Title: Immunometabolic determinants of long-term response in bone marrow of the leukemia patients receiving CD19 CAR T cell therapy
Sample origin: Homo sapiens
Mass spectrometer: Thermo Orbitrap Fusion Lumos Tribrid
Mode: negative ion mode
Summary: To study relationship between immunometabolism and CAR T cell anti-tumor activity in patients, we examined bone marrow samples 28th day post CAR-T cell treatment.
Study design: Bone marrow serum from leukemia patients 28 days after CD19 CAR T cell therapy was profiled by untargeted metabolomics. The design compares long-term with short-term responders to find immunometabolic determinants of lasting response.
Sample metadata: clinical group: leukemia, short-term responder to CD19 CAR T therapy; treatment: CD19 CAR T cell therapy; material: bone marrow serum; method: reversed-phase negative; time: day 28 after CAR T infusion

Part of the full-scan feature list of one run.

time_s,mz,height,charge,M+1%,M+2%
801,619.290,6.3e5,1,30,-
801,580.235,2.4e5,-,-,-
801,708.243,2.1e5,1,44,-
801,606.251,2.1e5,-,-,-
801,1088.698,1.7e5,-,-,-
802,256.955,8.4e5,-,-,-
802,335.891,2.5e5,-,-,-
802,641.259,2.1e5,-,-,-
802,734.260,2.1e5,-,-,-
802,651.249,1.9e5,1,46,-
803,339.857,5.6e5,-,-,-
803,172.868,4.9e5,-,-,-
803,310.855,2.7e5,-,-,-
804,711.270,7.2e5,-,-,-
804,128.975,6.6e5,-,-,-
804,349.867,3.2e5,-,-,-
804,231.871,3.1e5,-,-,-
804,136.984,2.3e5,-,-,-
804,329.828,2.2e5,-,-,-
804,152.979,4.1e5,-,-,-
804,379.190,2.1e5,-,-,-
804,472.834,2.0e5,-,-,-
804,289.886,2.0e5,-,-,-
805,338.859,8.1e5,-,-,-
805,340.836,3.4e5,-,-,-
805,386.841,2.5e5,-,-,-
805,484.790,2.0e5,-,-,-
805,285.908,5.7e5,-,-,-
805,182.897,4.2e5,-,-,-
805,187.929,2.5e5,-,-,-
805,523.774,1.9e5,-,-,-
805,326.903,1.8e5,-,-,-
806,170.871,7.6e5,-,-,-
806,320.887,6.4e5,-,-,-
806,348.859,1.7e5,-,-,-
807,209.927,6.6e5,-,-,-
807,128.878,5.4e5,-,-,-
807,144.943,3.3e5,-,-,-
807,335.862,2.8e5,-,-,-
807,138.907,2.7e5,-,-,-
807,455.787,2.5e5,-,-,-
807,274.859,1.9e5,-,-,-
807,326.830,5.7e5,1,17,43
807,236.929,5.5e5,-,-,-
807,321.872,2.6e5,-,-,-
807,240.911,2.5e5,-,-,-
807,183.913,2.1e5,-,-,-
807,164.836,1.9e5,-,-,-
808,305.861,3.9e5,-,-,-
808,188.933,3.8e5,-,-,-
808,334.864,2.7e5,-,-,-
808,257.913,2.4e5,-,-,-
808,237.930,2.2e5,-,-,-
808,404.847,2.0e5,-,-,-
808,143.939,1.9e5,-,-,-
808,180.900,1.3e6,-,-,-
808,126.881,9.1e5,-,-,-
808,136.910,8.9e5,-,-,-
808,229.874,6.7e5,-,-,-
808,160.842,6.6e5,-,-,-
808,521.774,4.7e5,-,-,-
808,375.843,4.6e5,-,-,-
808,466.817,1.9e5,-,-,-
808,456.786,1.9e5,-,-,-
809,453.787,5.3e5,1,19,-
809,136.863,5.2e5,-,-,-
809,197.890,4.3e5,-,-,-
809,258.916,3.8e5,-,-,-
809,297.827,3.6e5,-,-,-
809,309.857,3.5e5,-,-,-
809,434.143,2.9e5,-,-,-
809,599.718,1.9e5,-,-,-
810,178.978,8.4e5,-,-,-
810,275.880,2.9e5,-,-,-
810,482.790,2.8e5,-,-,-
810,105.936,2.6e5,-,-,-
810,437.815,2.0e5,-,-,-
810,263.866,1.9e5,-,-,-
810,443.831,1.8e5,-,-,-
810,207.919,3.6e5,-,-,-
810,496.789,1.7e5,-,-,-
811,123.946,6.2e5,-,-,-
811,356.831,2.6e5,-,-,-
811,153.900,2.0e5,-,-,-
812,498.784,7.2e5,-,-,-
812,162.839,6.2e5,-,-,-
812,187.861,4.5e5,-,-,-
812,420.842,4.4e5,-,-,-
812,365.884,3.5e5,-,-,-
812,469.782,2.6e5,-,-,-
812,189.858,2.2e5,-,-,-
812,303.914,1.8e5,-,-,-
812,297.901,1.7e5,-,-,-
813,385.833,2.8e5,-,-,-
813,350.858,2.3e5,-,-,-
813,500.785,2.1e5,-,-,-
813,566.772,2.0e5,-,-,-
813,466.795,1.7e5,-,-,-
814,233.931,7.6e5,-,-,-
814,219.845,4.2e5,-,-,-
814,146.966,1.9e5,-,-,-
814,135.902,6.9e5,-,-,-
814,118.927,4.0e5,-,-,-
814,265.851,2.0e5,-,-,-
814,342.825,2.0e5,-,-,-
815,424.115,5.2e5,1,22,33
815,221.842,2.9e5,-,-,-
815,122.894,2.5e5,-,-,-
815,219.863,2.5e5,-,-,-
815,199.898,2.3e5,-,-,-
815,252.916,4.3e5,-,-,-
815,242.887,2.7e5,-,-,-
815,137.899,2.4e5,-,-,-
816,414.086,6.9e5,1,21,52
816,197.902,3.0e5,-,-,-
816,494.790,1.7e5,-,-,-
816,143.935,1.7e5,-,-,-
818,130.936,2.6e5,-,-,-
818,101.941,8.7e5,-,-,-
818,241.914,2.0e5,-,-,-
818,174.926,1.9e5,-,-,-
819,163.897,1.1e6,-,-,-
819,213.919,2.6e5,-,-,-
819,283.856,2.0e5,-,-,-
819,165.895,3.6e5,-,-,-
819,120.908,1.7e5,-,-,-
820,121.905,4.7e5,-,-,-
820,144.992,5.9e5,-,-,-
820,231.885,2.4e5,-,-,-
822,290.854,7.1e5,1,13,-
823,212.911,5.5e5,-,-,-
823,407.782,5.1e5,-,-,-
823,294.831,3.3e5,-,-,-
823,246.864,3.0e5,-,-,-
823,475.769,1.7e5,-,-,-
825,116.922,2.4e5,-,-,-
826,404.057,6.1e5,1,19,107
826,275.824,2.8e5,-,-,-
826,273.827,2.6e5,-,-,-
826,408.051,2.3e5,-,-,-
827,157.863,1.0e6,-,-,-
827,116.931,9.5e5,1,16,-
827,127.870,7.9e5,-,-,-
827,159.860,6.1e5,-,-,-
827,219.845,5.0e5,-,-,-
827,163.847,4.9e5,-,-,-
827,221.842,3.1e5,-,-,-
827,265.851,1.8e5,-,-,-
827,368.750,1.7e5,-,-,-
827,297.733,1.2e6,1,10,57
827,160.842,1.1e6,-,-,-
827,295.737,1.1e6,1,13,-
827,162.839,1.1e6,-,-,-
827,241.794,1.1e6,-,-,-
827,153.869,1.0e6,-,-,-
827,193.816,7.6e5,-,-,-
827,255.822,7.6e5,-,-,-
827,257.819,7.4e5,-,-,-
827,251.822,7.2e5,-,-,-
827,243.791,7.0e5,-,-,-
827,155.866,6.1e5,-,-,-
827,277.770,5.5e5,-,-,-
827,279.767,5.2e5,-,-,-
827,161.850,5.2e5,-,-,-
827,179.841,4.1e5,-,-,-
827,306.750,3.5e5,1,25,40
827,203.844,3.1e5,-,-,-
827,177.845,3.0e5,-,-,-
827,164.836,3.0e5,-,-,-
827,181.838,2.9e5,-,-,-
827,259.816,2.8e5,-,-,-
827,188.908,2.7e5,-,-,-
827,174.887,2.7e5,-,-,-
827,214.833,2.5e5,-,-,-
827,253.819,2.4e5,-,-,-
827,196.811,2.3e5,-,-,-
827,280.825,2.2e5,-,-,-
827,281.764,1.9e5,-,-,-
827,164.927,1.8e5,-,-,-
827,211.831,1.7e5,-,-,-
828,116.932,9.9e5,1,8,-
828,162.983,2.2e5,-,-,-
828,224.827,1.9e5,-,-,-
829,341.719,9.6e5,1,23,75
829,423.678,3.8e5,1,31,49
829,323.753,3.3e5,1,28,41
829,222.830,2.0e5,-,-,-
829,136.892,1.1e6,-,-,-
829,135.895,4.5e5,-,-,-
829,318.817,2.0e5,-,-,-
829,406.676,1.9e5,1,33,-
830,214.859,1.1e6,-,-,-
830,199.851,1.1e6,-,-,-
830,387.701,9.1e5,1,36,13
830,338.761,7.4e5,1,34,12
830,416.704,7.1e5,1,40,15
830,218.852,7.0e5,-,-,-
830,487.627,4.9e5,1,50,23
830,299.776,4.6e5,1,32,-
830,173.871,4.3e5,-,-,-
830,314.784,3.9e5,-,-,-
830,161.914,3.9e5,-,-,-
830,234.820,3.8e5,-,-,-
830,257.847,3.5e5,-,-,-
830,438.687,3.2e5,1,40,21
830,217.861,3.1e5,-,-,-
830,324.787,3.1e5,1,35,-
830,201.859,2.7e5,-,-,-
830,450.709,2.6e5,-,-,-
830,113.926,2.5e5,-,-,-
830,200.851,2.4e5,-,-,-
830,285.781,2.2e5,-,-,-
830,184.916,2.2e5,-,-,-
830,385.707,2.1e5,-,-,-
830,384.766,2.1e5,-,-,-
830,396.717,1.9e5,1,41,51
830,357.782,1.9e5,-,-,-
830,222.866,1.8e5,-,-,-
830,296.792,1.8e5,-,-,-
830,361.776,5.2e5,1,27,-
830,145.924,4.5e5,-,-,-
830,257.857,4.3e5,-,-,-
830,246.886,3.8e5,-,-,-
830,433.707,3.0e5,1,28,-
830,312.836,2.4e5,-,-,-
830,455.689,1.9e5,-,-,-
831,224.861,1.2e6,-,-,-
831,101.934,4.6e5,-,-,-
831,259.856,4.3e5,-,-,-
831,133.924,2.7e5,-,-,-
831,333.781,2.5e5,-,-,-
831,225.861,2.3e5,-,-,-
831,355.763,1.8e5,-,-,-
831,235.852,1.7e5,-,-,-
831,142.929,1.7e5,-,-,-
832,329.839,5.3e5,-,-,-
832,212.911,4.6e5,-,-,-
832,311.834,3.9e5,-,-,-
832,198.862,2.5e5,-,-,-
832,341.789,1.9e5,-,-,-
832,370.791,1.8e5,-,-,-
833,378.779,6.4e5,-,-,-
833,446.766,2.3e5,1,26,-
834,121.044,2.7e5,-,-,-
835,156.997,4.6e5,-,-,-
835,173.926,1.2e6,-,-,-
835,336.859,1.9e5,-,-,-
836,213.919,2.2e5,-,-,-
836,130.937,1.8e5,-,-,-
836,469.782,1.7e5,-,-,-
836,375.843,1.9e5,-,-,-
837,498.784,2.6e5,-,-,-
837,137.899,1.9e5,-,-,-
838,342.825,1.8e5,-,-,-
839,239.903,1.3e6,-,-,-
839,307.856,1.1e6,1,6,-
839,125.873,5.0e5,-,-,-
839,414.086,4.8e5,1,19,67
839,424.115,2.8e5,-,-,-
839,159.860,2.3e5,-,-,-
839,406.054,2.1e5,-,-,-
839,146.961,1.7e5,-,-,-
840,135.902,5.5e5,-,-,-
840,420.842,5.0e5,1,14,-
840,356.831,3.0e5,-,-,-
840,303.914,1.7e5,-,-,-
840,199.899,1.7e5,-,-,-
840,350.858,2.2e5,-,-,-
841,258.916,1.7e5,-,-,-
843,285.909,4.2e5,-,-,-
844,215.868,1.1e6,-,-,-
844,227.894,5.4e5,-,-,-
844,461.795,1.7e5,-,-,-
844,257.914,1.7e5,-,-,-
845,217.866,7.0e5,-,-,-
845,163.941,2.3e5,-,-,-
846,365.884,2.9e5,-,-,-
846,389.864,1.7e5,-,-,-
848,206.973,1.1e6,-,-,-
851,152.979,2.0e5,-,-,-
851,315.864,8.5e5,-,-,-
851,178.978,7.2e5,-,-,-
851,127.870,3.3e5,-,-,-
851,197.903,2.7e5,-,-,-
852,229.874,3.6e5,-,-,-
862,115.921,6.1e5,-,-,-
862,344.867,3.3e5,-,-,-
862,383.852,3.2e5,-,-,-
867,114.952,7.7e5,-,-,-
873,230.956,2.0e5,-,-,-
884,197.940,9.1e5,-,-,-
884,144.942,3.4e5,-,-,-
885,196.941,9.3e5,-,-,-
885,200.933,6.7e5,-,-,-
885,248.919,6.7e5,-,-,-
885,328.895,2.3e5,-,-,-
888,171.941,2.5e5,-,-,-
889,142.947,4.8e5,-,-,-
889,256.955,3.2e5,-,-,-
889,334.912,2.3e5,-,-,-
891,188.908,4.2e5,-,-,-
891,160.842,3.3e5,-,-,-
891,352.875,2.0e5,-,-,-
892,114.952,8.4e5,-,-,-
892,199.936,5.7e5,-,-,-
892,202.913,4.2e5,-,-,-
892,154.947,3.4e5,-,-,-
892,162.839,3.1e5,-,-,-
892,219.846,2.9e5,-,-,-
892,255.822,2.4e5,-,-,-
892,257.819,2.3e5,-,-,-
892,221.843,2.0e5,-,-,-
892,266.924,1.7e5,-,-,-
892,278.874,3.3e5,1,18,16
892,116.947,2.6e5,-,-,-
895,151.071,6.5e5,-,-,-
895,129.056,2.7e5,-,-,-
895,152.117,2.6e5,-,-,-
897,112.986,4.3e5,-,-,-
